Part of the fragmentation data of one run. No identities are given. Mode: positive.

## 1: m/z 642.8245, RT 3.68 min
72.082 | 3
155.080 | 16
205.080 | 5
241.133 | 3
284.122 | 4
302.134 | 100
303.140 | 8
304.142 | 4
401.199 | 3
483.231 | 3
528.272 | 6
602.015 | 4
629.325 | 4
634.328 | 3

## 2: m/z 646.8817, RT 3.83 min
70.066 | 5
147.076 | 18
201.123 | 11
226.153 | 10
227.099 | 5
244.128 | 100
245.130 | 11
634.419 | 5
643.961 | 5
644.011 | 17
645.006 | 8

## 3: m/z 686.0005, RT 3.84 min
86.097 | 6
110.071 | 29
120.080 | 76
121.083 | 6
129.102 | 19
132.102 | 5
136.075 | 100
137.078 | 11
189.123 | 8
199.107 | 17
216.099 | 5
223.109 | 6
225.096 | 7
227.103 | 12
240.134 | 8
283.144 | 96
284.148 | 21
285.153 | 6
308.170 | 5
311.140 | 13
355.198 | 14
442.233 | 8
524.247 | 5
552.279 | 5
558.264 | 5
570.287 | 9
576.279 | 14
577.285 | 7
582.292 | 13
582.624 | 13
582.958 | 7
583.291 | 6
622.026 | 13
623.028 | 4
641.353 | 4
669.354 | 6

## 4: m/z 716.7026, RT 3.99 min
129.101 | 17
132.098 | 10
136.075 | 100
146.090 | 5
169.131 | 8
171.112 | 7
181.098 | 7
197.126 | 9
203.139 | 19
227.113 | 13
233.088 | 7
239.151 | 11
240.133 | 11
250.114 | 7
257.123 | 6
257.164 | 12
268.163 | 7
278.115 | 9
292.131 | 6
325.224 | 6
367.217 | 6
368.211 | 6
385.152 | 6
392.194 | 7
399.256 | 11
406.190 | 9
407.197 | 9
457.266 | 16
462.724 | 8
506.251 | 6
527.349 | 16
591.290 | 14
601.290 | 7
602.294 | 9
655.395 | 7
714.411 | 6

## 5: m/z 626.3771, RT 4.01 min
129.101 | 38
212.139 | 6
230.149 | 31
231.154 | 3
233.128 | 8
256.163 | 8
261.122 | 8
301.225 | 3
311.208 | 7
329.219 | 27
330.218 | 4
369.248 | 7
414.311 | 4
442.301 | 11
478.989 | 4
499.268 | 5
541.009 | 9
559.022 | 4
622.026 | 3
623.031 | 100
624.033 | 30
626.375 | 9

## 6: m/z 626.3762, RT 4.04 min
129.102 | 24
212.140 | 3
230.150 | 15
233.128 | 4
256.165 | 5
261.121 | 5
311.207 | 5
329.217 | 13
369.248 | 4
442.303 | 4
541.009 | 9
559.019 | 4
622.033 | 4
623.032 | 100
624.034 | 33
626.381 | 5

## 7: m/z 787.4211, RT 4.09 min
86.095 | 16
129.101 | 23
132.101 | 14
136.075 | 100
143.119 | 9
169.132 | 18
181.096 | 10
185.164 | 32
197.127 | 22
203.138 | 36
213.160 | 8
239.150 | 16
240.136 | 19
250.118 | 17
257.125 | 11
257.160 | 17
268.166 | 17
278.112 | 10
292.127 | 15
299.138 | 9
367.208 | 11
399.259 | 26
400.266 | 8
420.191 | 7
456.291 | 11
512.270 | 10
512.767 | 8
527.356 | 28
568.803 | 10
619.355 | 13
625.833 | 19
626.333 | 9
655.411 | 10
707.362 | 17
707.862 | 11
783.468 | 14

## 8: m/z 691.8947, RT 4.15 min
86.096 | 22
110.070 | 18
115.084 | 14
226.119 | 33
228.133 | 14
231.122 | 14
244.090 | 19
251.151 | 15
305.158 | 15
322.189 | 21
355.161 | 31
422.262 | 20
435.273 | 34
463.946 | 18
464.281 | 19
488.801 | 14
489.301 | 15
497.303 | 15
506.966 | 32
515.334 | 13
519.317 | 45
549.646 | 57
549.980 | 66
550.315 | 39
550.647 | 16
582.668 | 29
583.003 | 46
583.336 | 17
632.891 | 25
633.392 | 17
638.874 | 13
646.889 | 100
647.389 | 56
647.893 | 26
662.396 | 31
663.401 | 24

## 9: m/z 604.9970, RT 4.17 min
84.080 | 6
127.087 | 12
129.105 | 8
136.075 | 100
137.079 | 8
155.081 | 34
158.090 | 7
159.091 | 8
175.117 | 14
181.098 | 35
183.149 | 21
185.165 | 9
202.087 | 7
211.145 | 11
240.172 | 16
244.089 | 7
256.143 | 7
266.114 | 6
268.165 | 29
269.171 | 8
275.101 | 10
292.126 | 9
310.209 | 8
339.238 | 7
349.151 | 6
351.204 | 15
367.228 | 6
368.234 | 7
379.198 | 9
399.174 | 12
402.291 | 8
464.753 | 10
465.245 | 9
496.303 | 6
530.342 | 14
550.314 | 6

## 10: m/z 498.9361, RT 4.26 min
70.065 | 5
72.082 | 5
120.080 | 100
121.082 | 8
129.101 | 23
141.101 | 14
147.111 | 3
169.096 | 14
186.123 | 18
199.106 | 13
217.131 | 24
218.134 | 4
219.147 | 37
220.152 | 6
227.101 | 25
228.107 | 4
240.133 | 4
245.128 | 13
247.142 | 17
248.143 | 4
258.145 | 8
276.152 | 4
315.162 | 4
316.163 | 4
318.177 | 4
326.168 | 10
333.190 | 5
404.249 | 5
445.246 | 3
461.272 | 9
462.235 | 4
467.255 | 9
467.756 | 4

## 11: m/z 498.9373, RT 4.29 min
70.066 | 6
84.080 | 7
120.080 | 100
121.082 | 9
129.103 | 38
141.100 | 13
169.097 | 13
186.100 | 4
186.124 | 16
199.106 | 10
201.123 | 4
217.132 | 27
219.146 | 34
220.154 | 5
227.099 | 30
240.136 | 5
245.127 | 9
247.141 | 16
248.146 | 6
258.144 | 5
276.154 | 6
296.158 | 4
298.173 | 4
315.170 | 6
316.165 | 7
318.180 | 4
326.173 | 12
404.254 | 8
461.269 | 8
462.237 | 6
467.256 | 9
467.758 | 7
473.236 | 4

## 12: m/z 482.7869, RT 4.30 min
84.082 | 7
86.095 | 8
129.100 | 12
136.075 | 100
137.078 | 9
193.097 | 17
214.160 | 5
249.158 | 16
250.155 | 5
258.110 | 6
334.176 | 9

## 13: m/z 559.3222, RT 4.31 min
72.082 | 28
86.082 | 11
86.097 | 49
110.072 | 17
120.080 | 15
175.119 | 10
185.164 | 100
186.165 | 15
200.139 | 18
211.108 | 9
213.161 | 34
216.095 | 13
219.150 | 10
226.084 | 11
226.119 | 8
227.107 | 8
228.134 | 17
231.123 | 16
240.138 | 8
244.092 | 46
251.161 | 9
253.165 | 12
263.135 | 11
288.201 | 9
305.161 | 29
322.189 | 34
327.202 | 14
341.110 | 9
357.183 | 10
358.141 | 23
382.256 | 8
435.274 | 30
443.227 | 8
471.219 | 10
515.334 | 9
548.354 | 17

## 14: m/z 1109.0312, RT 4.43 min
86.096 | 4
183.149 | 14
184.107 | 7
203.065 | 4
205.098 | 7
211.143 | 23
212.102 | 36
212.147 | 4
309.156 | 5
316.149 | 10
318.181 | 9
394.246 | 4
413.204 | 7
415.234 | 100
416.236 | 22
417.241 | 4
422.240 | 12
423.240 | 3
527.246 | 13
546.275 | 10
624.297 | 4
737.379 | 7
738.387 | 5
794.404 | 4
845.411 | 8
845.911 | 7
846.411 | 5
950.958 | 35
951.459 | 33
951.959 | 19
952.461 | 9
952.964 | 3
1006.481 | 5
1006.985 | 6
1007.491 | 5
1109.031 | 80

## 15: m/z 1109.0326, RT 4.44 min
86.097 | 6
167.078 | 5
183.149 | 18
184.106 | 8
205.097 | 5
211.144 | 28
212.102 | 47
212.147 | 4
213.106 | 5
309.155 | 7
316.149 | 11
318.181 | 8
394.245 | 7
413.203 | 11
415.233 | 100
416.236 | 27
417.237 | 4
422.241 | 14
423.242 | 5
527.245 | 13
546.273 | 11
547.277 | 4
624.300 | 6
737.384 | 8
738.385 | 4
845.411 | 9
845.911 | 8
950.959 | 36
951.458 | 32
951.964 | 21
952.461 | 9
1006.485 | 4
1006.987 | 5
1007.486 | 5
1100.022 | 3
1109.030 | 61

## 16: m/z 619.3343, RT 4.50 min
120.080 | 65
121.083 | 6
141.102 | 11
169.097 | 13
199.107 | 7
204.133 | 12
217.133 | 29
218.136 | 5
219.149 | 100
220.152 | 14
227.102 | 29
245.128 | 18
247.143 | 65
248.146 | 11
298.173 | 5
316.166 | 5
318.180 | 13
326.171 | 30
338.686 | 8
351.202 | 19
374.171 | 6
393.969 | 8
445.244 | 6
450.271 | 12
455.986 | 6
460.748 | 24
461.249 | 14
471.225 | 7
473.239 | 9
475.993 | 7
477.989 | 12
496.266 | 19
496.768 | 11
540.006 | 34
558.018 | 13
570.291 | 5

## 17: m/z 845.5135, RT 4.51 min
183.149 | 13
211.143 | 19
212.147 | 3
242.151 | 6
263.138 | 2
264.134 | 7
292.129 | 8
324.227 | 8
339.203 | 32
340.206 | 8
341.256 | 6
374.173 | 3
391.198 | 7
405.211 | 4
424.290 | 4
452.286 | 28
453.289 | 8
474.273 | 3
502.268 | 18
503.272 | 5
504.276 | 6
505.287 | 3
522.291 | 7
587.355 | 11
588.356 | 3
601.330 | 11
602.336 | 4
615.350 | 21
616.355 | 10
686.424 | 4
714.418 | 20
715.421 | 12
716.423 | 3
732.428 | 11
733.428 | 4
845.514 | 100

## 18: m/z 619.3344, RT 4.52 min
120.080 | 83
121.083 | 8
141.102 | 11
169.097 | 16
199.108 | 13
204.134 | 15
217.133 | 35
218.136 | 6
219.149 | 100
220.152 | 15
227.102 | 41
245.128 | 20
247.144 | 60
248.147 | 9
298.175 | 6
318.181 | 11
326.171 | 33
327.174 | 6
338.687 | 7
351.202 | 24
374.170 | 8
393.971 | 6
413.977 | 7
415.973 | 7
445.244 | 8
450.271 | 12
460.747 | 14
461.249 | 9
471.226 | 8
473.240 | 11
475.995 | 9
477.990 | 17
496.266 | 13
496.766 | 7
540.006 | 40
558.016 | 14

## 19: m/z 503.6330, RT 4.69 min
84.044 | 4
86.096 | 13
119.049 | 4
136.075 | 100
137.076 | 8
147.113 | 4
193.096 | 17
221.089 | 6
240.091 | 4
249.158 | 9
250.163 | 4
253.164 | 8
258.109 | 7
277.157 | 6
334.177 | 9
371.192 | 4
416.298 | 4

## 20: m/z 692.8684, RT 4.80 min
70.065 | 8
120.080 | 73
121.081 | 8
129.101 | 7
141.102 | 6
199.107 | 7
217.131 | 16
218.141 | 6
219.148 | 7
227.101 | 24
245.127 | 18
247.145 | 13
267.149 | 82
268.153 | 15
295.144 | 100
296.147 | 21
318.183 | 15
326.169 | 20
327.175 | 9
352.204 | 8
382.258 | 7
394.213 | 37
395.215 | 9
435.271 | 7
445.243 | 8
450.269 | 15
460.744 | 7
465.251 | 8
466.257 | 7
473.220 | 9
519.314 | 6
549.651 | 10
549.978 | 12
632.880 | 6
676.367 | 37
677.366 | 18

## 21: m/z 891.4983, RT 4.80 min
86.098 | 8
120.081 | 8
136.076 | 52
169.134 | 23
181.096 | 39
183.149 | 12
197.130 | 17
211.144 | 15
230.108 | 6
245.127 | 7
258.108 | 16
264.134 | 8
275.104 | 19
292.129 | 96
293.133 | 18
310.213 | 7
326.169 | 7
342.238 | 41
343.241 | 9
355.162 | 7
404.142 | 8
421.172 | 88
422.176 | 15
518.231 | 7
617.303 | 10
681.419 | 27
681.919 | 20
682.419 | 10
730.376 | 28
731.371 | 7
745.947 | 6
746.428 | 10
799.491 | 7
825.950 | 8
826.446 | 8
891.498 | 100

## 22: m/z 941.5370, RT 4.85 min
136.075 | 23
169.133 | 7
181.097 | 15
197.128 | 7
211.144 | 8
231.169 | 10
258.108 | 7
264.134 | 5
275.101 | 8
292.129 | 50
293.131 | 7
310.212 | 6
324.227 | 6
421.172 | 41
422.173 | 10
441.307 | 20
615.869 | 6
616.371 | 5
617.294 | 11
730.379 | 15
730.952 | 18
731.382 | 7
731.455 | 12
731.955 | 5
769.406 | 5
769.915 | 5
787.400 | 8
795.474 | 6
795.975 | 5
825.955 | 13
826.456 | 11
826.957 | 7
882.496 | 12
882.996 | 10
883.500 | 6
941.536 | 100

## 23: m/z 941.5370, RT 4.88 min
136.075 | 35
169.133 | 12
181.097 | 24
183.148 | 7
197.128 | 12
211.143 | 12
231.170 | 16
258.107 | 9
264.134 | 7
275.102 | 11
292.129 | 67
293.131 | 11
310.212 | 8
324.228 | 8
421.172 | 56
422.175 | 13
441.307 | 25
518.224 | 6
615.871 | 12
616.373 | 8
617.293 | 13
672.412 | 6
730.377 | 20
730.953 | 20
731.380 | 9
731.455 | 17
731.956 | 7
787.399 | 8
795.474 | 7
825.954 | 16
826.454 | 16
826.957 | 8
882.496 | 14
882.997 | 14
883.499 | 7
941.536 | 100

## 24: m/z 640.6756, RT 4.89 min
119.047 | 5
136.075 | 100
137.078 | 10
147.043 | 6
169.132 | 11
181.096 | 27
182.101 | 4
197.128 | 6
202.086 | 3
230.113 | 3
231.169 | 4
258.076 | 4
258.106 | 4
264.135 | 3
275.102 | 8
292.129 | 23
293.129 | 5
421.164 | 5
640.680 | 4

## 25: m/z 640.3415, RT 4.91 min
86.098 | 12
129.100 | 6
136.075 | 100
137.077 | 13
147.044 | 10
169.131 | 9
181.096 | 26
197.131 | 10
231.172 | 5
258.103 | 5
264.132 | 6
275.105 | 6
292.129 | 30
293.126 | 8
421.167 | 7
602.029 | 5
612.832 | 5
640.339 | 5

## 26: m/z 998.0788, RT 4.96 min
101.071 | 13
136.075 | 12
169.133 | 8
197.128 | 8
211.144 | 12
230.113 | 8
231.170 | 12
249.159 | 26
258.108 | 36
277.154 | 20
292.128 | 13
310.212 | 6
324.229 | 8
405.213 | 55
406.216 | 13
421.172 | 12
441.307 | 28
442.308 | 6
506.260 | 10
534.255 | 55
535.259 | 17
615.872 | 7
730.380 | 13
730.951 | 18
731.453 | 14
843.460 | 17
844.465 | 8
859.505 | 7
882.495 | 16
882.998 | 16
883.497 | 9
900.482 | 8
939.039 | 11
939.537 | 12
940.039 | 7
998.077 | 100

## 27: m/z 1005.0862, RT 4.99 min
136.076 | 32
169.132 | 10
181.098 | 10
183.149 | 8
199.181 | 19
211.143 | 11
227.175 | 46
258.108 | 22
292.128 | 47
293.133 | 8
342.239 | 39
371.190 | 7
390.239 | 21
405.212 | 11
407.265 | 14
421.172 | 42
422.176 | 10
518.300 | 24
519.303 | 9
534.254 | 16
619.347 | 15
643.381 | 8
647.340 | 68
648.344 | 23
681.418 | 13
681.918 | 14
730.385 | 9
843.459 | 9
891.492 | 10
892.004 | 11
939.033 | 9
939.543 | 9
956.542 | 15
995.600 | 16
996.600 | 8
1005.087 | 100

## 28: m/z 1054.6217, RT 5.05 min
136.075 | 11
199.180 | 9
211.144 | 5
227.175 | 17
231.170 | 5
258.108 | 8
292.129 | 18
324.228 | 4
390.239 | 9
405.214 | 5
407.265 | 5
421.172 | 17
422.176 | 4
441.307 | 18
442.310 | 4
518.297 | 14
519.298 | 5
534.256 | 10
619.345 | 8
647.340 | 40
648.344 | 14
730.953 | 7
731.455 | 5
843.462 | 7
898.552 | 4
939.037 | 10
939.539 | 12
940.041 | 7
941.038 | 6
941.538 | 6
956.546 | 10
957.550 | 5
995.579 | 8
996.082 | 9
996.583 | 6
1054.622 | 100

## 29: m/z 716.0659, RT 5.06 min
86.096 | 44
136.075 | 75
169.133 | 13
181.097 | 18
199.180 | 100
200.182 | 11
227.175 | 46
231.169 | 18
249.160 | 8
292.129 | 26
421.174 | 7
601.320 | 12
601.649 | 10
629.680 | 7
639.345 | 8
640.675 | 8
677.379 | 8
716.067 | 50

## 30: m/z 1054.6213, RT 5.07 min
136.075 | 14
199.180 | 11
211.144 | 7
227.175 | 22
231.170 | 6
258.108 | 10
292.129 | 23
324.229 | 5
390.239 | 11
405.213 | 6
407.266 | 7
421.172 | 22
422.175 | 5
441.308 | 21
442.311 | 5
518.297 | 15
519.297 | 5
534.257 | 12
619.345 | 9
647.341 | 47
648.343 | 17
730.953 | 7
731.455 | 6
843.463 | 9
882.497 | 5
939.038 | 12
939.539 | 12
940.041 | 7
941.038 | 6
941.537 | 6
956.547 | 11
957.549 | 6
995.579 | 9
996.082 | 9
996.584 | 6
1054.621 | 100

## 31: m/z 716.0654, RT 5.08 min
86.096 | 57
87.100 | 9
136.075 | 68
137.078 | 9
169.132 | 11
181.098 | 18
183.149 | 11
199.181 | 100
200.184 | 14
227.174 | 49
231.170 | 16
292.128 | 21
390.242 | 8
421.172 | 10
569.305 | 8
601.315 | 10
630.017 | 10
639.344 | 9
640.340 | 9
716.066 | 40

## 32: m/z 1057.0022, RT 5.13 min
86.096 | 46
120.081 | 70
136.075 | 72
169.133 | 47
197.128 | 40
231.169 | 66
258.107 | 35
269.107 | 46
292.128 | 57
380.170 | 55
397.166 | 44
421.171 | 41
441.307 | 59
485.240 | 97
485.745 | 51
533.766 | 41
534.265 | 43
632.817 | 42
633.320 | 38
673.346 | 50
682.352 | 98
682.848 | 71
730.954 | 56
731.456 | 48
747.870 | 100
748.374 | 97
748.874 | 38
759.337 | 43
821.406 | 77
821.907 | 72
822.404 | 56
969.474 | 68
970.479 | 36
1054.120 | 52
1054.620 | 78
1055.127 | 49

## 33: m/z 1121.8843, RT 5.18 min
120.080 | 49
136.075 | 64
169.133 | 75
185.164 | 46
197.128 | 72
211.144 | 26
213.158 | 54
231.170 | 70
258.108 | 42
292.129 | 48
310.212 | 69
409.280 | 30
421.172 | 59
441.306 | 95
615.870 | 41
672.417 | 27
730.953 | 100
731.457 | 88
731.954 | 39
743.746 | 45
744.079 | 44
744.414 | 39
793.105 | 38
830.463 | 35
830.797 | 43
831.130 | 39
868.492 | 36
868.825 | 30
1008.212 | 43
1008.548 | 58
1008.885 | 71
1009.215 | 41
1009.545 | 36
1094.670 | 57
1095.677 | 38
1115.615 | 36

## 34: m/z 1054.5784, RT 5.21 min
120.080 | 62
136.075 | 48
169.133 | 40
197.128 | 29
231.171 | 58
269.107 | 43
292.128 | 31
380.172 | 51
395.228 | 28
397.165 | 34
421.170 | 28
441.307 | 37
471.240 | 27
485.239 | 86
485.741 | 41
533.766 | 38
534.265 | 29
623.812 | 33
632.816 | 47
633.318 | 29
673.344 | 63
673.848 | 28
682.353 | 93
682.852 | 79
683.356 | 34
730.952 | 36
731.456 | 40
747.872 | 100
748.370 | 84
748.873 | 40
759.335 | 36
821.406 | 79
821.907 | 75
822.406 | 47
969.473 | 67
970.478 | 43

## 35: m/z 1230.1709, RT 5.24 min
136.074 | 36
197.128 | 30
211.144 | 31
231.170 | 55
269.107 | 39
380.172 | 47
397.165 | 45
441.310 | 63
485.240 | 100
485.740 | 47
533.768 | 38
534.269 | 31
615.873 | 32
623.813 | 26
632.815 | 32
673.342 | 54
673.847 | 31
674.348 | 27
682.350 | 79
682.852 | 50
730.955 | 74
731.455 | 68
731.955 | 37
747.872 | 92
748.372 | 86
748.875 | 41
759.335 | 47
821.404 | 93
821.905 | 100
822.408 | 59
969.471 | 86
970.477 | 42
1094.666 | 43
1095.681 | 26
1151.692 | 79
1152.694 | 43

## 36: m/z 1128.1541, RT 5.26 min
86.096 | 9
136.073 | 14
197.129 | 8
211.144 | 10
226.124 | 8
231.170 | 10
233.166 | 12
258.107 | 12
261.159 | 61
262.164 | 12
292.126 | 16
324.230 | 12
374.242 | 47
375.248 | 11
405.217 | 17
421.167 | 12
441.308 | 34
442.305 | 11
509.309 | 13
534.258 | 9
537.312 | 18
665.370 | 21
666.365 | 11
681.329 | 9
730.968 | 8
794.407 | 42
795.412 | 16
796.412 | 11
1012.569 | 8
1013.068 | 15
1069.113 | 9
1069.633 | 8
1094.673 | 9
1103.608 | 8
1104.618 | 8
1128.154 | 100

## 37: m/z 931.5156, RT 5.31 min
86.097 | 39
136.075 | 53
143.117 | 84
169.133 | 46
171.113 | 43
183.148 | 25
197.129 | 35
211.144 | 28
231.170 | 100
233.128 | 55
258.107 | 31
261.122 | 37
292.129 | 36
421.172 | 28
441.308 | 38
510.804 | 20
613.804 | 36
614.305 | 32
615.873 | 21
649.322 | 78
649.824 | 49
650.325 | 27
722.857 | 48
723.357 | 36
730.951 | 25
734.376 | 25
734.875 | 27
779.398 | 43
779.899 | 45
807.906 | 28
808.411 | 27
835.941 | 36
836.438 | 35
864.452 | 24
864.950 | 23
921.511 | 33

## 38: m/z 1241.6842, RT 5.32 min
231.171 | 32
233.128 | 32
261.124 | 33
421.172 | 32
441.307 | 95
613.803 | 33
649.323 | 60
649.823 | 49
722.854 | 44
723.355 | 35
730.955 | 67
731.455 | 67
731.955 | 34
734.375 | 68
734.876 | 56
779.400 | 34
779.900 | 36
807.908 | 64
808.410 | 58
864.452 | 89
864.951 | 72
865.453 | 36
920.994 | 57
921.494 | 70
921.999 | 44
1002.523 | 32
1003.027 | 33
1067.054 | 36
1094.674 | 48
1131.074 | 70
1131.579 | 100
1132.074 | 63
1132.578 | 36
1151.694 | 86
1152.698 | 53
1241.681 | 90

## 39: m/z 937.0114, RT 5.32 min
86.098 | 15
101.071 | 16
136.077 | 18
143.117 | 100
169.131 | 12
171.112 | 34
183.151 | 14
197.128 | 10
211.144 | 12
231.169 | 62
233.127 | 66
234.128 | 11
258.109 | 11
261.123 | 48
268.166 | 16
292.132 | 11
441.308 | 12
444.704 | 11
510.802 | 10
613.804 | 26
614.305 | 22
649.319 | 27
649.825 | 32
650.324 | 13
722.858 | 22
723.353 | 12
734.376 | 13
734.882 | 12
779.405 | 12
780.402 | 13
835.938 | 12
836.447 | 10
894.483 | 13
894.729 | 14
898.216 | 10
898.481 | 12

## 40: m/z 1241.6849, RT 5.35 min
143.117 | 42
233.128 | 33
258.108 | 29
261.121 | 34
292.130 | 36
421.169 | 37
441.306 | 100
442.311 | 32
613.804 | 30
649.326 | 72
649.826 | 43
722.855 | 38
723.355 | 32
730.951 | 74
731.453 | 68
734.373 | 74
734.876 | 49
779.397 | 40
807.912 | 70
808.410 | 45
864.455 | 71
864.949 | 88
865.450 | 38
920.992 | 67
921.493 | 66
921.996 | 35
1002.520 | 35
1046.522 | 33
1094.671 | 45
1131.079 | 64
1131.572 | 72
1132.078 | 49
1132.574 | 35
1151.697 | 81
1152.703 | 62
1241.696 | 39

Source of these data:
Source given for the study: food metagenome
Acquired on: maXis
Sample: extract: ethanol-water (19:1); method: C18 reverse phase UHPLC, ESI positive, Bruker maXis impact HD; material: Cheese_cow_soft_not_bloomy; setting: solid material, frozen
Study: GFOP - Food - Beverage - Data set 1
